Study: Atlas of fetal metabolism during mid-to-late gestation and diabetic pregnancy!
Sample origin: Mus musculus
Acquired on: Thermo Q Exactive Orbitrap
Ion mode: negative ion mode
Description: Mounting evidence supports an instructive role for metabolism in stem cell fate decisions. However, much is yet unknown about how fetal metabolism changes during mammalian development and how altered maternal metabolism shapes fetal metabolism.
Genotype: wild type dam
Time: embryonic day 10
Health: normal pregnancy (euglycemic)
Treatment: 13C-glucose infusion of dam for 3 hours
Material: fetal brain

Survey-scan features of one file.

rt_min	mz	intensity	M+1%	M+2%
14.66	184.936	1.9e4	-	-
14.66	307.994	1.4e4	-	-
14.66	236.920	1.2e4	-	-
14.77	79.955	1.4e4	-	-
14.83	183.027	3.4e4	-	-
14.83	420.804	1.3e4	-	-
14.89	398.822	7.7e4	-	-
14.89	182.955	5.0e4	-	-
14.89	209.892	2.9e4	-	-
14.89	182.979	2.4e4	-	-
14.89	196.927	1.8e4	-	-
14.89	198.907	1.5e4	-	-
14.95	182.973	4.0e4	-	-
14.95	182.930	2.7e4	-	-
14.95	240.998	1.9e4	-	-
14.95	258.890	1.8e4	-	-
14.95	194.939	1.6e4	-	-
15.01	176.940	4.9e4	-	-
15.13	183.030	2.9e4	-	-
15.18	215.046	1.5e4	-	-
15.24	182.898	2.6e4	-	-
15.30	132.983	2.5e4	-	-
15.36	74.992	7.0e4	-	-
15.36	184.987	1.5e4	-	-
15.42	268.070	3.3e4	-	-
15.54	406.900	4.8e4	-	-
15.54	182.934	4.6e4	-	-
15.54	184.936	1.6e4	-	-
15.54	242.912	1.3e4	-	-
15.54	216.914	1.2e4	-	-
15.65	305.993	1.3e4	-	-
15.71	183.031	1.9e4	-	-
15.71	182.945	1.3e4	-	-
15.77	182.897	3.6e4	-	-
15.83	206.045	8.6e4	-	-
15.88	168.048	5.2e4	-	-
15.88	172.975	1.8e4	-	-
15.88	234.925	1.6e4	-	-
16.00	184.951	1.8e4	-	-
16.11	106.039	1.5e4	-	-
16.17	297.151	1.4e4	-	-
16.23	240.997	1.3e4	-	-
16.29	184.951	1.7e4	-	-
16.29	416.832	1.2e4	-	-
16.34	214.932	1.4e4	-	-
16.34	330.912	1.4e4	-	-
16.34	312.909	1.2e4	-	-
16.40	140.964	1.2e5	-	-
16.40	328.923	1.1e5	17	-
16.40	183.029	2.5e4	-	-
16.40	148.960	2.4e4	-	-
16.40	251.946	2.0e4	-	-
16.40	392.861	1.4e4	-	-
16.40	407.900	1.2e4	-	-
16.45	250.035	7.3e4	-	-
16.45	158.974	2.3e4	-	-
16.57	182.991	4.6e4	-	-
16.57	123.945	1.7e4	-	-
16.57	184.988	1.5e4	-	-
16.57	372.874	1.5e4	-	-
16.63	314.884	5.7e4	-	-
16.63	134.959	3.6e4	-	-
16.63	156.947	1.8e4	-	-
16.63	188.953	1.7e4	-	-
16.63	430.871	1.3e4	-	-
16.69	172.969	1.8e5	-	-
16.69	250.946	1.7e5	-	-
16.69	74.992	6.3e4	-	-
16.69	182.955	5.4e4	-	-
16.69	154.958	4.0e4	-	-
16.69	292.915	1.4e4	-	-
16.69	315.884	1.1e4	-	-
16.74	252.942	2.0e4	-	-
16.80	288.069	1.3e4	-	-
16.80	414.843	1.2e4	-	-
16.86	156.941	1.2e5	-	-
16.86	254.918	1.2e5	-	-
16.86	154.970	2.7e4	-	-
16.86	142.961	2.0e4	-	-
16.86	280.904	1.9e4	-	-
16.86	212.949	1.9e4	-	-
16.91	152.982	2.4e4	-	-
16.91	114.950	2.0e4	-	-
16.91	356.865	1.2e4	-	-
16.91	165.942	1.2e4	-	-
16.97	168.959	2.4e4	-	-
16.97	290.016	1.8e4	-	-
16.97	169.086	1.3e4	-	-
16.97	76.990	1.3e4	-	-
16.97	276.925	1.3e4	-	-
17.03	238.947	1.5e4	-	-
17.03	232.948	1.3e4	-	-
17.03	330.920	1.2e4	-	-
17.09	182.955	6.5e4	-	-
17.09	184.952	1.7e4	-	-
17.09	255.917	1.4e4	-	-
17.09	296.881	1.3e4	-	-
17.14	182.936	4.5e4	-	-
17.14	336.866	1.9e4	-	-
17.20	156.907	2.4e4	-	-
17.20	182.996	1.9e4	-	-
17.20	299.862	1.1e4	-	-
17.26	192.974	1.9e4	-	-
17.26	254.930	1.6e4	-	-
17.26	234.931	1.5e4	-	-
17.26	238.890	1.4e4	-	-
17.32	141.965	1.6e4	-	-
17.32	258.947	1.4e4	-	-
17.37	354.877	4.1e4	-	-
17.43	194.963	1.4e4	-	-
17.49	276.900	1.8e4	-	-
17.49	189.957	1.7e4	-	-
17.49	280.872	1.3e4	-	-
17.54	194.951	1.0e5	-	-
17.60	290.028	4.3e4	-	-
17.60	294.910	4.0e4	-	-
17.60	376.859	3.0e4	-	-
17.60	243.979	1.8e4	-	-
17.60	260.922	1.7e4	-	-
17.60	288.894	1.5e4	-	-
17.60	342.871	1.4e4	-	-
17.60	316.043	1.3e4	-	-
17.60	118.007	1.3e4	-	-
17.60	224.946	1.2e4	-	-
17.65	180.956	1.1e5	13	-
17.65	222.914	9.3e4	-	-
17.65	234.943	4.3e4	-	-
17.65	182.979	2.1e4	-	-
17.65	316.892	2.1e4	-	-
17.65	206.936	1.9e4	-	-
17.65	182.944	1.8e4	-	-
17.65	247.911	1.6e4	-	-
17.65	300.903	1.4e4	-	-
17.71	246.928	1.2e5	14	17
17.71	224.914	7.1e4	-	-
17.71	244.904	6.7e4	-	-
17.71	312.010	6.7e4	-	-
17.71	262.907	3.9e4	-	-
17.71	306.896	2.3e4	-	-
17.71	288.885	2.1e4	-	-
17.71	286.921	1.8e4	-	-
17.71	426.853	1.7e4	-	-
17.71	460.841	1.5e4	-	-
17.71	382.863	1.4e4	-	-
17.71	229.949	1.2e4	-	-
17.77	310.876	6.1e4	-	-
17.77	328.877	6.0e4	-	-
17.77	312.900	5.7e4	-	-
17.77	394.848	4.5e4	-	-
17.77	418.864	4.3e4	-	-
17.77	352.892	4.1e4	-	-
17.77	434.841	3.5e4	-	-
17.77	300.915	3.2e4	-	-
17.77	330.879	3.0e4	-	-
17.77	448.834	2.6e4	-	-
17.77	355.999	1.1e4	-	-
17.82	303.901	6.5e4	-	-
17.82	250.919	5.4e4	-	-
17.82	311.890	5.0e4	-	-
17.82	370.871	4.8e4	-	-
17.82	436.842	4.3e4	-	-
17.82	283.905	3.3e4	-	-
17.82	417.973	2.7e4	-	-
17.82	456.831	2.4e4	-	-
17.82	304.900	2.3e4	-	-
17.82	500.811	2.2e4	-	-
17.82	483.944	2.2e4	-	-
17.82	524.827	1.9e4	-	-
17.82	628.767	1.5e4	-	-
17.88	336.887	7.4e4	-	-
17.88	409.865	6.9e4	-	-
17.88	356.883	6.8e4	-	-
17.88	397.857	6.5e4	-	-
17.88	364.871	6.4e4	-	-
17.88	291.894	6.0e4	-	-
17.88	462.847	5.8e4	-	-
17.88	495.833	5.7e4	-	-
17.88	366.883	5.6e4	-	-
17.88	344.875	5.4e4	-	-
17.88	419.864	5.3e4	-	-
17.88	389.868	4.9e4	-	-
17.88	417.853	4.9e4	-	-
17.88	450.839	4.8e4	-	-
17.88	515.828	4.6e4	-	-
17.88	442.850	4.5e4	-	-
17.88	548.813	4.3e4	-	-
17.88	478.855	4.2e4	-	-
17.88	408.853	3.6e4	-	-
17.88	386.879	3.6e4	-	-
17.88	503.821	3.3e4	-	-
17.88	355.871	3.3e4	-	-
17.88	101.979	3.1e4	-	-
17.88	373.883	3.0e4	-	-
17.88	375.867	2.8e4	-	-
17.88	313.901	2.3e4	-	-
17.88	432.856	2.1e4	-	-
17.88	210.079	1.9e4	-	-
17.88	482.826	1.7e4	-	-
17.94	505.831	5.9e4	-	-
17.94	568.810	4.2e4	-	-
17.94	452.850	4.1e4	-	-
17.94	644.782	3.9e4	-	-
17.94	558.813	3.3e4	-	-
17.94	591.799	2.2e4	-	-
18.05	100.971	1.5e5	-	-
18.05	817.392	5.8e4	-	-
18.05	855.720	5.0e4	-	-
18.05	739.755	3.5e4	-	-
18.11	685.770	3.0e5	-	-
18.11	100.994	2.1e5	-	-
18.11	754.078	1.4e5	-	-
18.11	844.718	1.4e5	-	-
18.11	683.435	1.4e5	-	-
18.11	122.949	1.4e5	-	-
18.11	134.984	1.4e5	-	-
18.11	767.410	1.2e5	-	-
18.11	877.702	1.1e5	-	-
18.11	873.374	8.6e4	-	-
18.11	719.258	6.7e4	-	-
18.11	580.309	6.2e4	49	-
18.11	160.963	5.9e4	-	-
18.11	813.728	5.0e4	-	-
18.11	782.070	3.5e4	-	-
18.16	82.973	3.0e5	-	-
18.16	200.956	2.6e5	-	-
18.16	791.735	1.7e5	-	-
18.16	100.997	1.0e5	-	-
18.16	732.088	1.0e5	-	-
18.16	838.052	8.2e4	-	-
18.16	860.042	8.1e4	-	-
18.16	950.681	6.4e4	-	-
18.16	91.637	3.6e4	-	-
18.22	771.739	2.8e5	-	-
18.22	100.972	2.6e5	-	-
18.22	802.735	1.4e5	-	-
18.22	166.931	1.4e5	-	-
18.22	122.955	1.2e5	-	-
18.22	162.934	1.2e5	-	-
18.22	188.903	1.1e5	-	-
18.22	696.772	1.1e5	-	-
18.22	122.959	9.2e4	-	-
18.22	140.959	9.2e4	-	-
18.22	189.005	8.4e4	-	-
18.22	983.666	8.3e4	-	-
18.22	866.711	7.1e4	-	-
18.22	465.853	7.1e4	-	-
18.22	780.755	5.5e4	-	-
18.22	207.027	5.5e4	-	-
18.22	162.930	5.2e4	-	-
18.27	738.752	2.3e5	-	-
18.27	100.980	2.3e5	-	-
18.27	122.974	2.2e5	-	-
18.27	654.784	2.1e5	-	-
18.27	182.987	2.1e5	-	-
18.27	266.928	2.0e5	-	-
18.27	188.955	1.9e5	-	-
18.27	164.976	1.7e5	-	-
18.27	166.948	1.7e5	-	-
18.27	188.919	1.6e5	-	-
18.27	100.991	1.6e5	-	-
18.27	122.972	1.4e5	-	-
18.27	789.399	1.3e5	-	-
18.27	168.971	1.3e5	-	-
18.27	372.891	1.3e5	-	-
18.27	332.899	1.3e5	-	-
18.27	643.793	1.2e5	-	-
18.27	100.976	1.2e5	-	-
18.27	163.992	1.2e5	-	-
18.27	707.765	1.0e5	-	-
18.27	100.988	1.0e5	-	-
18.27	228.946	1.0e5	-	-
18.27	312.009	9.3e4	-	-
18.27	84.989	9.2e4	-	-
18.27	166.969	8.7e4	-	-
18.27	306.920	8.1e4	-	-
18.27	248.995	8.0e4	-	-
18.27	321.913	7.6e4	-	-
18.27	162.972	7.5e4	-	-
18.27	666.277	6.6e4	-	-
18.27	162.943	6.5e4	-	-
18.27	438.863	6.1e4	-	-
18.27	211.951	6.0e4	-	-
18.27	400.652	5.4e4	-	-
18.27	163.013	5.2e4	-	-
18.27	178.974	5.0e4	-	-
18.27	196.954	4.0e4	-	-
18.32	359.890	2.8e5	-	-
18.32	632.788	2.5e5	-	-
18.32	652.785	2.4e5	-	-
18.32	124.000	1.9e5	-	-
18.32	399.882	1.9e5	-	-
18.32	449.858	1.8e5	-	-
18.32	383.887	1.7e5	-	-
18.32	81.989	1.6e5	-	-
18.32	131.966	1.5e5	-	-
18.32	462.865	1.3e5	-	-
18.32	296.917	1.1e5	-	-
18.32	601.802	1.1e5	-	-
18.32	362.889	9.1e4	-	-
18.32	772.240	8.6e4	-	-
18.32	286.923	8.5e4	-	-
18.32	143.031	8.4e4	-	-
18.32	760.747	7.6e4	-	-
18.32	165.013	7.3e4	-	-
18.32	99.041	7.2e4	-	-
18.32	99.005	7.0e4	-	-
18.32	402.882	6.6e4	-	-
18.32	537.829	6.5e4	-	-
18.32	91.637	6.5e4	-	-
18.32	118.950	6.5e4	-	-
18.32	100.217	5.9e4	-	-
18.32	377.981	5.7e4	-	-
18.32	290.931	5.7e4	-	-
18.32	739.255	5.6e4	-	-
18.32	91.242	5.2e4	-	-
18.32	378.872	5.2e4	-	-
18.32	83.724	4.8e4	-	-
18.32	227.947	4.6e4	-	-
18.32	109.984	4.5e4	-	-
18.32	99.976	3.5e4	-	-
18.37	100.973	2.9e5	-	-
18.37	122.929	2.8e5	-	-
18.37	100.987	2.8e5	-	-
18.37	453.847	2.7e5	-	-
18.37	100.957	2.6e5	-	-
18.37	228.940	2.6e5	-	-
18.37	204.969	2.6e5	-	-
18.37	228.894	2.4e5	-	-
18.37	590.811	2.4e5	-	-
18.37	188.869	2.3e5	-	-
18.37	256.925	2.2e5	-	-
18.37	526.825	2.1e5	-	-
18.37	294.919	2.0e5	-	-
18.37	190.953	1.9e5	-	-
18.37	270.941	1.9e5	-	-
18.37	202.951	1.9e5	-	-
18.37	228.838	1.9e5	-	-
18.37	908.701	1.8e5	-	-
18.37	166.949	1.8e5	-	-
18.37	166.963	1.6e5	-	-
18.37	250.938	1.6e5	-	-
18.37	294.916	1.6e5	-	-
18.37	303.908	1.5e5	-	-
18.37	389.875	1.5e5	-	-
18.37	400.893	1.4e5	-	-
18.37	228.915	1.4e5	-	-
18.37	310.933	1.4e5	-	-
18.37	150.961	1.4e5	-	-
18.37	270.977	1.3e5	-	-
18.37	122.975	1.3e5	-	-
18.37	166.933	1.3e5	-	-
18.37	162.965	1.3e5	-	-
18.37	101.012	1.3e5	-	-
18.37	183.023	1.3e5	-	-
18.37	334.915	1.3e5	-	-
18.37	376.904	1.2e5	-	-
18.37	162.937	1.1e5	-	-
18.37	184.899	1.1e5	-	-
18.37	166.898	1.1e5	-	-
18.37	140.932	1.1e5	-	-
18.37	294.768	1.0e5	-	-
18.37	100.980	1.0e5	-	-
18.37	400.888	9.8e4	-	-
18.37	206.869	9.2e4	-	-
18.37	162.903	9.1e4	-	-
18.37	184.938	8.7e4	-	-
18.37	758.748	8.6e4	-	-
18.37	143.990	8.0e4	-	-
18.37	416.897	7.8e4	-	-
18.37	431.865	7.7e4	-	-
18.37	568.829	7.3e4	-	-
18.37	264.907	7.0e4	-	-
18.37	134.971	6.6e4	-	-
18.37	73.726	6.4e4	-	-
18.37	115.000	6.3e4	-	-
18.37	182.936	5.9e4	-	-
18.37	328.878	5.9e4	-	-
18.37	269.957	5.9e4	-	-
18.37	246.897	5.6e4	-	-
18.37	141.020	5.4e4	-	-
18.37	621.811	5.3e4	-	-
18.37	167.012	4.1e4	-	-
18.37	182.896	3.7e4	-	-
18.37	79.863	3.0e4	-	-
18.42	228.968	3.0e5	-	-
18.42	122.970	2.6e5	-	-
18.42	100.987	2.4e5	-	-
18.42	295.404	2.1e5	-	-
18.42	162.951	1.6e5	-	-
18.42	228.890	1.6e5	-	-
18.42	166.979	1.5e5	-	-
18.42	294.959	1.4e5	-	-
18.42	101.010	1.2e5	-	-
18.42	123.001	1.2e5	-	-
18.42	180.959	1.2e5	-	-
18.42	184.994	1.1e5	-	-
18.42	166.962	1.1e5	-	-
18.42	489.851	9.2e4	-	-
18.42	206.982	9.0e4	-	-
18.42	400.955	8.6e4	-	-
